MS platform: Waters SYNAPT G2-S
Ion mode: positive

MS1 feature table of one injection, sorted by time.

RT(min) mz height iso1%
13.92 751.223 7.8e2 -
13.92 621.281 5.3e2 -
13.92 817.397 4.5e2 -
13.93 714.290 5.9e2 -
13.93 630.266 5.6e2 -
13.93 346.126 7.9e2 -
13.93 745.343 7.0e2 -
13.93 362.363 6.3e2 -
13.93 718.330 4.0e2 -
13.94 180.100 5.2e2 -
13.94 480.211 5.0e2 -
13.94 319.127 4.7e2 -
13.94 759.207 8.0e2 -
13.94 644.265 4.8e2 -
13.94 241.268 4.5e2 -
13.95 816.377 4.5e2 -
13.95 834.224 6.6e2 -
13.95 533.235 4.0e2 -
13.96 576.262 5.2e2 -
13.96 486.184 5.2e2 -
13.96 242.921 4.6e2 -
13.96 692.312 4.0e2 -
13.96 832.226 8.3e2 -
13.96 280.093 5.1e2 -
13.97 730.270 5.1e2 -
13.97 604.274 5.0e2 -
13.97 573.225 4.8e2 -
13.97 762.353 4.2e2 -
13.97 670.813 4.2e2 -
13.97 378.159 4.0e2 -
13.97 856.369 5.0e2 -
13.97 740.359 4.8e2 -
13.98 647.301 5.3e2 -
13.98 951.465 4.8e2 -
13.98 763.381 4.4e2 -
13.99 685.191 6.8e2 -
13.99 551.251 4.4e2 -
13.99 751.230 7.3e2 -
13.99 485.199 4.5e2 -
13.99 400.136 4.1e2 -
